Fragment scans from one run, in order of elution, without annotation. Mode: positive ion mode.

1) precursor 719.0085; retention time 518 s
strong (>30%): 117.095 175.136 157.125 233.179 103.044 447.293 433.241 665.414 491.281
medium (5-30%): 157.107 186.127 115.079 161.084 389.249 99.086 607.374 313.199 108.091

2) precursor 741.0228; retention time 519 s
strong (>30%): 737.498 117.095 175.137 447.297 467.314 505.337 438.291 115.078
medium (5-30%): 233.178 738.000 679.460 157.124 409.267 738.502 157.109 389.254 496.326 709.433

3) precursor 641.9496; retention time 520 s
strong (>30%): 117.095 447.294 389.252 175.136 505.338 563.379 640.420 331.211 621.424 157.125 371.239 313.201 157.108
medium (5-30%): 186.129 233.176 506.340 640.070 448.301

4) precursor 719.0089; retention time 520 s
strong (>30%): 175.136 117.096 715.486 115.080 103.043 715.990 233.177
medium (5-30%): 157.123 375.207 313.199 389.252 157.108 447.293 87.049 491.281 607.366 433.241 133.092

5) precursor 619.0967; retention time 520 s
strong (>30%): 117.095 447.290 175.135 389.252 133.090 597.342 177.116 87.048 505.335 539.302 331.213 313.196 157.128 233.178
medium (5-30%): 481.266 99.085 426.254 108.090

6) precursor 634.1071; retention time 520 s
strong (>30%): 117.094 175.136 447.294 389.253 563.372 505.339 621.409 99.084 89.065
medium (5-30%): 448.298 157.123 371.247 583.331 233.178 133.090 313.199 525.289 564.379

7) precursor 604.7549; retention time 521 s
strong (>30%): 117.094 389.252 447.295 175.136 505.333 437.236 331.211 553.323 495.275 313.199 133.090 563.378 233.179 99.085
medium (5-30%): 115.080 166.097 369.354 367.336

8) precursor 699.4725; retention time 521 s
strong (>30%): 117.094 175.136 233.176 133.089 117.059 389.252 505.318 447.263 389.217 563.342 186.126 447.288 99.084 679.424 670.458 313.201 331.210 157.126

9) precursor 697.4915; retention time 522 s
strong (>30%): 117.094 175.136 99.084 233.175 133.089 679.430 447.258 389.253 447.292 157.125 505.332 670.464 563.344
medium (5-30%): 117.057 389.213 115.079 621.382 505.304

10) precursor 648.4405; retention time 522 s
strong (>30%): 645.412 645.074 612.417 612.918 117.094
medium (5-30%): 133.088 645.751 613.415 175.134 389.250 233.181 447.293 505.337 331.211 157.124 131.075 646.087 644.743

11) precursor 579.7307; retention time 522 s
strong (>30%): 576.710 577.045 577.380 117.094 389.255
medium (5-30%): 447.294 175.135 133.089 577.719 577.282 99.084 393.212 578.049 233.178 313.201 81.037 331.209 451.254

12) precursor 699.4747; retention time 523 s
strong (>30%): 117.094 175.136 233.176 389.249 447.253 447.293 670.458 505.302 563.339 679.420 186.127 389.219
medium (5-30%): 157.126 331.209 670.958 133.090 177.117 157.107

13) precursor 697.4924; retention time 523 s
strong (>30%): 117.095 175.136 233.175 389.255 447.259 115.079 505.299 563.350 117.059 679.425 505.328 157.127
medium (5-30%): 99.084 670.458 186.125 621.392 670.959 157.109

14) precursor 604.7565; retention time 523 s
strong (>30%): 117.095 389.251 175.136 133.089 447.295 177.118 505.332 553.319
medium (5-30%): 437.239 601.397 99.085 115.080 157.127 404.240 495.276 549.347 331.215 563.381

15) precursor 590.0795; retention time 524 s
strong (>30%): 117.096 389.254 447.289 133.089 393.215 567.337 233.179 505.334 175.134 331.215 115.079 440.775 509.295 498.816 313.204 563.380 451.251 371.244

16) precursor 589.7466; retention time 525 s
strong (>30%): 389.254 447.295 117.095 175.136 505.333 567.335 331.210 393.211 233.177 371.236 451.250 133.089 313.199 382.226 509.287
medium (5-30%): 177.115 563.380 89.062

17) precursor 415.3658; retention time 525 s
strong (>30%): 151.079
medium (5-30%): 191.110 152.081 177.094
weak (<5%): 205.123 123.086 173.097 192.114 95.090 291.161

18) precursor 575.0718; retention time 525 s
strong (>30%): 117.095 447.290 389.250 505.333 175.135 349.183 313.202 563.372 331.208 157.126 255.159 233.178 407.227 523.313
medium (5-30%): 476.299 429.280 87.049 505.818

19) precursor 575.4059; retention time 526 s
strong (>30%): 117.095 389.251 505.329 447.295 349.185 175.135 313.202 331.213 133.089 523.308 563.375 429.285 476.297
medium (5-30%): 371.240 407.222 157.124 390.254 534.339

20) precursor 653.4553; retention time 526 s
strong (>30%): 133.089 117.095 175.134 99.083 595.390 177.116 89.065 87.049 565.355 650.425 157.123
medium (5-30%): 349.183 596.068 623.407 389.259 419.259 637.408 435.259

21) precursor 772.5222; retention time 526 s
strong (>30%): 117.095 175.136 709.434 447.294 651.394 389.253 157.125 419.225 767.476 157.107 233.178 593.352 99.085 186.128 535.307
medium (5-30%): 115.079 477.269 563.381

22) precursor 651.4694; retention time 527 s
strong (>30%): 117.095 133.090 648.425 649.423 648.931 175.136 89.064 177.116 233.179 157.124 505.334 99.084 389.249 115.081 649.752
medium (5-30%): 477.305 595.401 371.238

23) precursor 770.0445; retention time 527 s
strong (>30%): 117.095 175.135 233.178 389.250 99.084 477.270 157.108 157.126 447.296 115.080
medium (5-30%): 766.520 709.437 103.042 593.349 651.393 419.229 505.336 767.472

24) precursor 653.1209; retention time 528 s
strong (>30%): 117.095 175.135 133.089 233.177 115.079 313.200 389.253 157.126 447.295 177.115 505.334 650.424 595.735 641.369 87.048 99.084
medium (5-30%): 535.334 393.213

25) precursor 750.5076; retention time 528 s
strong (>30%): 747.821 747.485 748.160 117.095 175.136 186.126 748.493 723.448 157.107 389.252 665.411
medium (5-30%): 233.177 447.295 549.330 505.336 103.043 157.126 607.370

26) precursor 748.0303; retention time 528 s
strong (>30%): 745.182 744.849 745.516 117.095 175.136 745.846
medium (5-30%): 233.178 157.126 99.085 389.253 447.295 115.079 665.414 87.048 433.249 549.326 157.106 505.338

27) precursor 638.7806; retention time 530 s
strong (>30%): 117.095 175.136 447.292 133.089 389.252 505.334 177.117 539.307 99.085 89.063 115.080 313.198 563.374
medium (5-30%): 87.048 635.412 157.125 233.177 433.275

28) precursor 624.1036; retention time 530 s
strong (>30%): 622.030 175.135 117.095 133.089
medium (5-30%): 447.291 89.064 621.414 389.255 177.114 563.370 87.049 157.127 505.337 103.044 233.177 331.214 540.009 115.080

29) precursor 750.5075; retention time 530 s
strong (>30%): 747.820 747.486 748.154 117.095 175.137 389.255
medium (5-30%): 157.126 375.200 115.078 748.479 723.451 447.292 607.365 665.408 157.106 505.334 233.175 563.379

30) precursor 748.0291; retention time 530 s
strong (>30%): 745.183 745.514 744.847 745.850 117.095
medium (5-30%): 746.183 175.136 744.508 115.079 433.242 233.176 723.454 157.107 99.086 157.123 447.295 491.280 87.048

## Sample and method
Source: Mus musculus
Acquired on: impact
Material: feces
Treatment: uninfected control
Latitude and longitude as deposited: 32.84 N, 117.26 W
Time: day 7 post-infection
Extract: 50% methanol
Health: healthy
Infection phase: post
Method: LC-MS C18 positive ESI, maXis Impact
Repository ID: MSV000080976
